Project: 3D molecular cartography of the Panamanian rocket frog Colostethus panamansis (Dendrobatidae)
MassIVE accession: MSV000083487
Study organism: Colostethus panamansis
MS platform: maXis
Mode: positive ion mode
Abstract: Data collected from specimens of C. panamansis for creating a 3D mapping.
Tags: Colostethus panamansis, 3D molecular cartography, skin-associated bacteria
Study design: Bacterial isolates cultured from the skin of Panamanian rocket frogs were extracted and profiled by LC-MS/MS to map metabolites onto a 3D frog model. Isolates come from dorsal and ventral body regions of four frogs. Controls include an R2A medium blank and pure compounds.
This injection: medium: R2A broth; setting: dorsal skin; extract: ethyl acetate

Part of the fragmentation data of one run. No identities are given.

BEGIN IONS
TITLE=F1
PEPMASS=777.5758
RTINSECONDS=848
777.570 999
177.109 6
775.559 6
133.089 5
END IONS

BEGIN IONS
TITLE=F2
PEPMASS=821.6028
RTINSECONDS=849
821.597 999
764.572 7
817.638 6
133.087 6
END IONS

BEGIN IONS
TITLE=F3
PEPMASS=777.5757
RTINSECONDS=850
777.569 999
133.085 11
END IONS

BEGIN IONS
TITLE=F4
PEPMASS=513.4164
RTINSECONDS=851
513.411 999
510.847 99
510.344 90
511.347 37
511.848 18
END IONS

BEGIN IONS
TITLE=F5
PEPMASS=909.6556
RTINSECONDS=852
909.648 999
133.087 9
905.688 8
177.114 8
226.952 6
906.695 5
END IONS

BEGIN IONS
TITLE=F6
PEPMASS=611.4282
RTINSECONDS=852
611.424 999
173.153 16
216.923 13
226.949 7
576.385 7
609.423 6
337.101 6
429.286 6
231.199 6
588.358 5
588.030 5
510.344 5
END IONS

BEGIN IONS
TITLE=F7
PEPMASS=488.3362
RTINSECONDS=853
488.332 999
216.923 54
226.949 35
158.963 34
481.266 18
485.374 16
437.239 12
333.188 10
221.135 9
148.932 8
177.113 8
486.363 7
217.109 6
421.243 6
END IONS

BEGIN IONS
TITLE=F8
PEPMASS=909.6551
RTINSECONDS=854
909.649 999
226.951 36
362.926 13
430.918 11
133.086 10
317.207 7
158.966 6
498.900 6
END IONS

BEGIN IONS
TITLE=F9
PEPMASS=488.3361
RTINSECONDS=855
488.332 999
226.954 99
158.962 47
216.922 40
485.357 15
133.085 15
481.261 14
486.254 13
103.015 9
217.921 9
485.396 9
435.219 9
448.431 9
196.969 7
END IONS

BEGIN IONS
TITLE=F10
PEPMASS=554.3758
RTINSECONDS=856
554.370 999
226.952 11
216.925 11
529.664 11
529.336 9
133.085 8
188.103 5
END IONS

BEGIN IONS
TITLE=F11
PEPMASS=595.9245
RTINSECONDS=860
133.085 999
177.113 498
144.078 313
166.091 284
221.138 246
333.188 233
188.105 202
232.129 188
421.242 177
569.321 159
287.144 153
377.215 148
103.126 136
573.691 125
END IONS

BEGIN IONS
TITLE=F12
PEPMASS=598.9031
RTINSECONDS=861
598.900 999
133.087 119
144.078 81
177.110 74
166.088 60
377.214 49
188.104 46
221.137 42
289.165 37
421.242 34
283.179 29
569.316 27
419.221 26
499.354 26
END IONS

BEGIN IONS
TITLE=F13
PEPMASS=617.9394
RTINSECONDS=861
133.085 999
177.113 830
540.003 816
188.103 458
333.189 415
166.088 411
615.429 403
289.157 390
421.235 368
221.136 362
377.224 309
613.347 290
616.066 280
210.113 273
END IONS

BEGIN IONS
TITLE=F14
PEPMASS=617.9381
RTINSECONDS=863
133.086 999
540.005 959
177.114 713
166.090 504
475.993 389
377.216 382
188.102 314
144.078 293
283.167 284
477.987 284
221.135 276
375.206 263
615.717 245
615.365 237
END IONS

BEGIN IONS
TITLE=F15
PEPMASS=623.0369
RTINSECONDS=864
623.030 999
540.006 911
477.988 404
558.016 397
620.911 257
393.968 241
620.408 232
475.993 217
455.988 215
413.975 178
541.005 163
415.971 160
351.959 97
289.945 93
END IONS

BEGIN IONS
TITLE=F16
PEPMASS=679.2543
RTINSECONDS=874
365.134 999
337.106 631
366.142 225
480.455 61
338.111 57
300.883 49
471.304 49
243.091 48
479.806 48
564.808 47
603.885 45
336.833 44
561.416 44
623.048 44
END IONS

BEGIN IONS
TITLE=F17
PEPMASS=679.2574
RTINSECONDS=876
365.135 999
337.103 452
366.137 161
338.101 72
184.070 53
284.269 42
526.111 41
552.965 41
289.989 39
336.255 38
486.223 37
576.531 37
622.032 37
339.116 37
END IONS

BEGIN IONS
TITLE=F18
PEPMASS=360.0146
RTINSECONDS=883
163.074 999
105.033 177
149.063 130
106.037 83
164.079 81
147.115 70
358.185 69
340.224 61
311.316 58
314.962 56
210.921 55
347.991 55
226.893 53
179.022 52
END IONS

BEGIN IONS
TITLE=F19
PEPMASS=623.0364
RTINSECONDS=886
540.005 999
623.031 986
477.991 406
558.016 359
455.989 204
475.994 194
393.970 184
541.010 141
415.971 123
413.976 119
331.954 102
351.964 72
457.980 57
290.927 57
END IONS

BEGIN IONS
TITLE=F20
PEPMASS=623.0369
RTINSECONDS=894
623.030 999
540.005 907
477.990 376
558.017 288
393.968 242
475.994 206
455.987 172
415.974 154
413.977 146
541.008 102
331.954 96
351.963 80
289.943 68
329.958 66
END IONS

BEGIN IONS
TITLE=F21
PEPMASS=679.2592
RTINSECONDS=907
365.134 999
337.107 437
366.136 140
338.115 88
397.447 53
622.027 49
419.081 48
368.928 47
597.811 47
415.081 46
367.135 45
579.166 45
501.975 44
564.928 44
END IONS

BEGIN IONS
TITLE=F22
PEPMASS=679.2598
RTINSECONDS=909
365.136 999
337.102 410
622.045 236
366.134 107
494.166 80
481.091 69
538.409 65
443.328 61
512.938 53
451.519 49
338.104 48
472.197 46
530.848 43
339.090 43
END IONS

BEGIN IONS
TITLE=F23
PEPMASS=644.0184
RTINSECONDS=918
644.014 999
149.056 284
602.046 185
409.107 77
147.005 73
407.831 71
385.968 69
456.824 64
604.650 64
288.877 63
391.085 63
473.889 61
607.672 61
301.861 60
END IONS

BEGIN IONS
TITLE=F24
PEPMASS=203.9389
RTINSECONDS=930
203.938 999
185.926 151
167.916 119
183.909 78
183.933 78
186.936 78
180.015 72
132.995 65
165.926 64
187.934 62
168.913 57
141.085 55
164.090 52
160.910 51
END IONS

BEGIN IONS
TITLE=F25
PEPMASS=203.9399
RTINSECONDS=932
203.937 999
167.921 176
185.930 173
186.936 118
166.946 114
153.066 98
105.066 92
120.953 82
157.096 82
146.963 77
117.070 72
188.017 63
162.007 60
169.922 60
END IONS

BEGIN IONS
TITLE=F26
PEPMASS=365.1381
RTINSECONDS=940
365.134 999
210.934 97
128.971 87
213.960 86
178.927 85
161.999 79
315.810 73
235.086 71
337.966 63
243.097 59
321.809 57
163.085 56
105.032 54
205.105 54
END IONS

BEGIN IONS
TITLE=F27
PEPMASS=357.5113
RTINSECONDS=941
163.074 999
105.034 779
149.060 444
323.879 123
106.040 104
247.936 104
309.174 85
269.085 79
262.911 76
316.885 75
331.003 75
187.112 74
138.053 74
188.169 71
END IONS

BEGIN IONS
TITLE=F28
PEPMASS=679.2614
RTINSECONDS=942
365.136 999
337.102 378
366.135 293
338.115 79
622.029 57
97.104 54
673.641 53
399.005 45
367.146 42
267.052 41
405.887 41
424.952 41
437.805 40
602.636 38
END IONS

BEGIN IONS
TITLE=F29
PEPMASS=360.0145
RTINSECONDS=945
163.075 999
105.035 275
164.078 183
289.980 50
123.033 43
341.110 41
307.991 36
328.867 36
302.992 35
334.846 35
107.084 35
246.917 32
313.749 32
126.058 32
END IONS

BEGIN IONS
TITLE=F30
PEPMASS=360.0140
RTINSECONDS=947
163.075 999
105.035 627
149.062 93
164.080 89
295.351 56
252.936 42
125.099 40
300.982 40
153.086 39
297.982 38
165.075 37
337.992 37
299.963 36
248.917 35
END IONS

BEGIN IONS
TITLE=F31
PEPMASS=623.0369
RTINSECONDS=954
623.031 999
540.007 983
477.989 336
558.016 320
475.995 232
455.987 225
393.971 224
415.971 163
413.977 153
331.952 125
351.960 114
541.007 105
289.943 70
353.954 55
END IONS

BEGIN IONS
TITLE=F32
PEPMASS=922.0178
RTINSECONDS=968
922.005 999
622.023 120
236.971 69
630.884 67
611.667 62
498.919 57
337.099 56
703.736 53
771.056 52
820.988 51
278.956 45
789.607 42
869.860 42
END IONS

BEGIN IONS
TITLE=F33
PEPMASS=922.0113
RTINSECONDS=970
922.012 999
602.026 107
644.014 70
382.913 66
233.079 64
530.957 59
622.046 58
694.603 57
674.660 56
860.861 55
714.740 54
592.790 53
623.799 51
900.525 51
END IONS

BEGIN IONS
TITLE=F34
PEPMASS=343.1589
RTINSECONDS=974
105.036 999
163.076 628
164.087 138
289.820 91
106.038 86
297.175 82
145.894 73
209.952 69
195.123 68
175.113 62
225.889 61
252.918 56
136.085 55
292.836 54
END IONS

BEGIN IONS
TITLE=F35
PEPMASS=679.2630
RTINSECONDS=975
365.135 999
337.104 394
366.134 157
622.038 98
338.105 93
149.059 77
366.337 54
518.207 53
465.312 49
561.725 49
591.834 47
516.829 47
526.666 42
403.989 41
END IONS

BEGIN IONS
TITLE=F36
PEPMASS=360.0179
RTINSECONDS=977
163.075 999
105.033 667
149.059 127
164.075 93
217.872 50
165.097 43
266.982 42
164.110 41
269.880 38
155.086 37
287.102 35
326.892 35
162.140 35
324.928 35
END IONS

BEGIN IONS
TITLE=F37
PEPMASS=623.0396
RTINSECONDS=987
623.031 999
540.005 971
477.988 401
558.018 324
393.970 218
475.995 212
455.988 208
415.974 151
413.978 145
331.954 145
541.011 98
351.963 76
269.936 64
478.987 53
END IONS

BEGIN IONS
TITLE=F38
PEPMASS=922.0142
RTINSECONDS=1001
922.010 999
622.021 115
643.995 67
339.111 63
492.094 53
338.137 52
698.023 52
821.596 52
796.653 44
294.882 43
283.076 42
630.046 41
END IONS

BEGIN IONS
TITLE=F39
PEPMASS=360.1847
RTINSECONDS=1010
163.074 999
105.035 960
164.081 114
106.037 86
105.083 75
172.982 50
267.004 47
112.073 45
169.943 45
209.039 44
325.078 43
163.165 42
109.101 41
308.364 41
END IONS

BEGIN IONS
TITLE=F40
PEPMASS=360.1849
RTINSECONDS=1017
163.076 999
105.034 922
149.062 251
164.080 212
106.038 208
195.936 90
262.933 79
346.833 75
206.972 74
150.061 70
163.133 70
152.065 69
332.279 69
104.959 65
END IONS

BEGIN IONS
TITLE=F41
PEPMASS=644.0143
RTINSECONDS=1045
644.007 999
149.059 157
489.931 66
315.117 65
412.926 60
534.766 58
286.919 51
237.999 49
283.030 49
355.979 47
400.746 47
393.742 47
282.832 46
337.097 46
END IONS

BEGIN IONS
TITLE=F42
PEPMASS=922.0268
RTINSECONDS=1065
922.021 999
622.048 63
105.036 54
321.851 46
790.018 43
END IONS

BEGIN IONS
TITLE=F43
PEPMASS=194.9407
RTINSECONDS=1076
135.045 999
107.050 423
136.049 114
108.054 66
171.020 51
107.097 38
185.018 31
134.061 24
162.976 24
187.107 24
137.057 23
120.049 23
192.982 21
END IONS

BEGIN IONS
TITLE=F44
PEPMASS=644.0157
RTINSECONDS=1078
149.057 999
602.028 277
226.011 253
438.889 239
159.041 202
341.844 199
504.170 195
320.833 192
493.946 188
473.476 185
337.107 183
545.823 176
410.727 171
624.468 169
END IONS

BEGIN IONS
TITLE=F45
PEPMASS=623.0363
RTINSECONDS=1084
623.034 999
540.008 869
477.992 301
558.019 286
393.972 194
475.994 171
455.989 149
413.978 142
415.974 122
331.954 120
541.013 101
351.961 76
289.945 61
457.982 59
END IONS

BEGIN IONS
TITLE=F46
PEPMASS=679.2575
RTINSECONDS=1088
365.133 999
337.108 734
366.147 270
338.106 113
367.147 54
622.023 46
177.121 46
367.006 44
241.009 38
438.010 38
215.022 38
282.178 37
229.051 35
261.044 35
END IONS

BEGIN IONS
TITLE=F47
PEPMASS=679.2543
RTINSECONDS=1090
365.138 999
337.102 504
366.137 182
338.108 159
243.103 44
554.838 32
367.128 30
337.353 29
606.833 29
627.256 28
485.966 27
454.883 26
366.917 25
212.933 24
END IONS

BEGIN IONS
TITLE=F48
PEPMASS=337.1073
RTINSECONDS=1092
335.172 999
150.063 797
247.009 707
209.062 636
307.232 636
149.085 517
230.014 482
256.262 470
129.104 464
133.099 458
223.104 458
165.124 452
301.920 428
226.027 404
END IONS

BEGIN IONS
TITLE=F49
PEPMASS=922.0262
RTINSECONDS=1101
922.013 999
229.060 165
491.063 84
337.106 80
376.940 75
265.139 74
569.968 73
214.920 72
163.033 68
750.703 68
807.566 68
440.038 67
301.071 65
656.905 61
END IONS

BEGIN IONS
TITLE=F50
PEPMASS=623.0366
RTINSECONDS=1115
623.032 999
540.006 984
477.989 383
558.015 319
393.972 260
475.997 226
455.986 190
415.973 179
413.979 146
541.014 117
331.955 104
351.961 88
289.944 64
457.984 63
END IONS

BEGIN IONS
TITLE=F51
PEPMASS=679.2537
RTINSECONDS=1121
365.135 999
337.105 599
366.139 227
338.102 191
263.120 53
365.190 44
244.104 44
367.161 41
243.102 37
177.108 37
211.092 37
267.161 37
339.105 34
358.086 34
END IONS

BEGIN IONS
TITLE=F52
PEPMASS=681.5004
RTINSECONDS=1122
365.136 999
337.105 506
366.139 285
338.106 123
367.140 67
177.114 57
133.088 44
237.112 39
124.080 39
221.136 38
339.114 36
679.338 34
265.001 32
222.152 31
END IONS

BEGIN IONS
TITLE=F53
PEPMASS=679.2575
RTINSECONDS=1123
365.137 999
337.104 667
366.139 168
133.084 94
338.111 71
233.079 65
339.108 56
367.136 42
309.200 37
125.134 35
377.233 33
271.920 31
146.094 30
321.163 29
END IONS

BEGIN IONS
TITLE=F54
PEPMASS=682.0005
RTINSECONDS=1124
365.134 999
337.103 471
366.142 339
133.085 234
177.113 179
338.106 119
327.199 70
367.142 64
166.089 54
97.099 43
181.085 41
335.232 39
161.116 39
338.050 35
END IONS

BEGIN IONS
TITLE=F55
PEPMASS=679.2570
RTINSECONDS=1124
365.135 999
337.103 430
366.131 112
338.108 77
365.086 68
133.089 56
283.151 54
283.260 43
181.077 39
134.092 37
179.103 37
177.115 35
396.327 33
243.149 32
END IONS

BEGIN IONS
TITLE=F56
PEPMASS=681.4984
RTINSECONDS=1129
365.135 999
337.102 705
177.112 298
133.087 234
366.139 175
338.105 132
199.133 114
367.142 110
188.102 97
221.138 96
283.177 89
309.189 88
369.227 77
178.113 73
END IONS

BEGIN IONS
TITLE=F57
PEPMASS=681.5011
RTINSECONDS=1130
365.136 999
337.103 579
133.086 380
177.110 298
166.092 174
366.140 158
221.135 134
283.172 120
338.106 96
159.108 95
209.080 82
502.376 74
188.103 73
365.085 61
END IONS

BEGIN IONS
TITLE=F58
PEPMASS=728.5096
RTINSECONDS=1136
262.254 999
177.114 555
708.580 463
133.083 413
188.101 289
263.258 286
547.526 251
337.106 178
175.092 171
726.027 167
134.090 157
166.086 154
221.144 151
377.216 141
END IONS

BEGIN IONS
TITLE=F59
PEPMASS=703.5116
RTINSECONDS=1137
177.113 999
133.086 992
365.137 239
175.096 217
327.203 200
283.179 183
297.321 175
221.136 151
166.091 145
385.363 138
703.515 135
371.228 133
254.142 126
131.070 125
END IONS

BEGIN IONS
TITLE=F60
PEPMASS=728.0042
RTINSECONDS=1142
133.086 999
177.111 748
262.250 526
221.139 363
166.090 321
377.212 291
727.996 262
546.521 255
708.568 236
155.101 211
144.078 191
283.176 169
232.130 168
528.515 167
END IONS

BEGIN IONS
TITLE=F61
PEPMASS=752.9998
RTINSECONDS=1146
188.108 999
133.087 828
750.524 674
750.008 671
177.112 574
283.178 454
333.192 404
197.108 382
337.109 301
239.154 298
751.021 283
375.213 264
166.091 261
421.218 239
END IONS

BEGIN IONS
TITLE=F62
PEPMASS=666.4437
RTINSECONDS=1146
184.073 999
337.104 177
664.435 139
622.029 80
185.076 72
227.127 67
365.138 67
125.001 58
322.202 54
237.114 49
337.164 42
551.345 42
209.109 41
137.099 40
END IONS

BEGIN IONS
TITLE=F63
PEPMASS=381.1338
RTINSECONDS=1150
381.130 999
336.228 90
292.174 56
126.090 46
180.107 32
123.079 31
208.095 28
279.176 27
291.175 27
237.102 25
147.115 24
125.066 21
264.138 21
338.251 20
END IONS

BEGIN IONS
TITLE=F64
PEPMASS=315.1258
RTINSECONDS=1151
149.060 999
105.035 372
106.039 163
225.040 155
107.088 119
150.059 108
279.234 102
186.050 82
181.076 76
261.217 71
183.034 69
235.239 67
153.056 65
112.076 62
END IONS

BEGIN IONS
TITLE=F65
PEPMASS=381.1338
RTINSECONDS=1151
381.131 999
336.227 234
234.114 130
149.100 47
337.226 43
291.172 42
222.090 36
145.110 35
125.850 34
235.101 34
119.086 33
209.081 33
279.181 33
240.087 32
END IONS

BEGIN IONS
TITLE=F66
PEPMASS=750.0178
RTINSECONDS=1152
133.086 999
177.112 877
188.102 379
166.091 367
337.108 344
221.137 311
377.216 269
283.178 213
750.016 213
341.344 190
146.094 175
385.367 162
210.115 151
199.125 150
END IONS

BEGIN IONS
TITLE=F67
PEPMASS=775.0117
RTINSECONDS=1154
775.003 999
772.526 262
166.091 199
133.088 193
188.104 164
421.240 148
772.036 135
221.139 127
377.215 110
336.263 109
144.079 102
177.116 92
773.030 90
253.286 68
END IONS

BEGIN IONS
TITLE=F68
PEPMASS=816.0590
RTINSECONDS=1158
133.086 999
177.112 799
221.139 619
816.052 583
188.104 430
813.575 283
161.116 252
341.343 249
210.116 246
385.369 200
814.078 161
297.315 155
201.114 152
441.275 143
END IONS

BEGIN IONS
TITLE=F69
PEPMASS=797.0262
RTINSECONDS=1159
797.018 999
133.085 206
794.038 205
794.546 141
177.111 135
795.331 132
188.105 127
795.044 98
175.094 92
166.089 91
283.174 79
232.129 74
221.140 73
377.214 72
END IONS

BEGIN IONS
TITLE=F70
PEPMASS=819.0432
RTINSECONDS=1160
819.031 999
177.113 228
816.551 189
133.086 147
816.054 143
817.056 116
166.091 110
188.104 107
144.079 99
232.130 79
210.116 74
117.090 63
385.369 55
311.302 52
END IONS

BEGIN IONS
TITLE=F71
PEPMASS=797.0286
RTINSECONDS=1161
797.017 999
133.085 427
177.113 341
188.101 247
794.537 247
794.064 226
144.077 200
166.091 141
795.341 139
232.126 138
421.239 129
210.117 121
333.191 119
327.201 93
END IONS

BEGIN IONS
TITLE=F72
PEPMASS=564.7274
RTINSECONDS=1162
133.086 999
177.112 609
369.349 390
327.338 365
282.279 361
377.215 327
283.175 274
188.105 270
310.311 263
144.075 260
124.081 225
421.232 206
337.108 195
375.218 177
END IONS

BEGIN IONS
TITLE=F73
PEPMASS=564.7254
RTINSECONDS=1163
133.085 999
177.111 584
310.312 409
166.088 321
369.352 291
377.212 286
221.138 284
144.078 275
378.223 269
333.188 248
188.104 217
309.323 195
283.177 176
327.335 156
END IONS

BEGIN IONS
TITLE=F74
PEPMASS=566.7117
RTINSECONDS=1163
177.112 999
133.087 655
282.277 434
310.309 421
283.176 372
188.102 368
369.349 352
377.214 333
299.305 233
221.137 217
421.242 217
333.184 206
419.231 179
289.164 171
END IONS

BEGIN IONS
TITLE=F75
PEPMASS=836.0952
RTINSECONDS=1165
133.086 999
177.113 994
221.140 469
836.091 410
175.096 342
166.091 274
144.078 219
232.129 202
117.089 198
265.161 185
385.369 183
670.627 175
178.114 172
188.105 171
END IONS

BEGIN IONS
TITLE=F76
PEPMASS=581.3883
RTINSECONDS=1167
133.087 999
177.113 613
188.104 474
377.217 415
283.171 277
144.076 255
569.306 247
421.241 210
337.102 190
232.131 182
221.139 173
579.359 169
166.096 152
262.255 151
END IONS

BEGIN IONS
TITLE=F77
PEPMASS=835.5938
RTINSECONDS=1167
133.085 999
177.113 919
221.139 414
835.582 413
188.102 362
341.339 309
283.171 254
232.129 219
146.091 192
175.094 169
265.166 162
141.161 161
297.308 160
385.370 155
END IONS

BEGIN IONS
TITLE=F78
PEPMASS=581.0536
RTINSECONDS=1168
133.086 999
177.111 775
166.091 446
377.215 400
421.238 349
283.172 281
221.139 264
144.078 248
188.104 205
262.250 205
232.130 193
175.097 191
569.317 184
210.117 177
END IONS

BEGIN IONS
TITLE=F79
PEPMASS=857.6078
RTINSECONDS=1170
133.087 999
177.113 774
221.136 478
166.090 444
188.104 302
265.164 283
680.617 241
341.339 225
696.614 212
283.178 204
134.090 192
662.618 181
849.086 156
385.366 152
END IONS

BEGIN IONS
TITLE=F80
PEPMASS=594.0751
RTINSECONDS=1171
177.112 999
133.086 982
144.078 460
188.103 421
221.140 317
333.188 316
310.316 307
283.174 295
377.217 293
276.155 287
309.190 265
166.090 247
411.368 231
117.095 202
END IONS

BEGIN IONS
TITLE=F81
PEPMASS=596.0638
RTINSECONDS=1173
177.115 999
133.087 950
144.077 613
166.091 558
377.213 546
283.173 508
333.191 438
310.310 394
221.137 317
569.315 307
188.105 304
421.240 300
331.173 231
419.223 210
END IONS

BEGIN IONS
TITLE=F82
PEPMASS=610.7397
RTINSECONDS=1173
177.111 999
133.085 532
188.104 455
210.120 416
333.188 398
283.177 387
377.214 379
166.092 366
175.097 306
254.143 263
190.119 242
421.242 238
465.260 237
419.219 203
END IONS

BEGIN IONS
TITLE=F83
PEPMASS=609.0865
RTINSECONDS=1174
133.086 999
177.113 745
221.141 559
333.185 463
377.213 455
188.105 374
210.119 354
419.226 313
166.094 310
283.178 274
421.231 274
232.126 244
337.099 205
265.167 201
END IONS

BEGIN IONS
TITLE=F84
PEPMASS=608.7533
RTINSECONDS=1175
177.112 999
133.087 918
333.186 319
283.173 313
232.124 297
421.242 284
144.076 267
188.102 267
221.138 261
166.095 194
254.146 192
377.206 176
199.127 170
155.100 167
END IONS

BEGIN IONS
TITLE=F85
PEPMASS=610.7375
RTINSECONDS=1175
177.111 999
133.086 953
144.076 693
188.101 487
377.212 448
166.091 435
221.140 403
283.178 340
232.132 311
254.145 245
333.188 235
289.169 205
421.242 177
175.099 173
END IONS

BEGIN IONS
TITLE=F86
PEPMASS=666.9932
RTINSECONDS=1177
173.154 999
337.105 560
231.193 495
289.242 317
233.176 300
117.091 284
665.424 249
115.109 237
665.350 228
663.571 223
365.134 218
166.089 212
429.287 207
116.114 205
END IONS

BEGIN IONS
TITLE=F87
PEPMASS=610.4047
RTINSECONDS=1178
133.086 999
177.114 645
188.103 390
377.213 380
283.174 290
144.077 250
221.139 245
421.238 203
166.091 180
333.189 178
210.120 173
513.373 166
254.139 151
378.220 127
END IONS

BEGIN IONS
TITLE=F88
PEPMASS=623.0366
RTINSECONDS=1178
540.006 999
623.034 988
477.989 369
558.018 315
393.970 234
455.984 222
475.989 203
413.977 136
415.971 118
541.004 118
133.087 108
177.114 92
331.954 87
337.105 67
END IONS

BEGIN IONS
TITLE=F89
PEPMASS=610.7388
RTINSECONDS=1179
133.087 999
177.112 845
166.089 597
188.103 528
377.214 509
144.076 411
221.141 337
283.174 297
333.187 252
254.142 236
419.224 198
117.092 190
421.244 187
551.307 175
END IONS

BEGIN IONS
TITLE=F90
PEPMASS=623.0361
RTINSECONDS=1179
623.031 999
540.005 846
477.986 353
558.018 297
133.085 194
475.991 124
177.112 121
393.971 118
415.972 115
455.984 112
541.009 94
351.960 85
413.978 80
221.139 75
END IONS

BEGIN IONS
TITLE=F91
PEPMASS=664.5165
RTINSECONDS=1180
173.154 999
115.111 395
347.278 245
231.195 217
337.104 209
175.130 203
233.172 197
174.155 196
185.137 137
117.093 133
429.278 133
365.133 127
612.722 113
291.213 102
END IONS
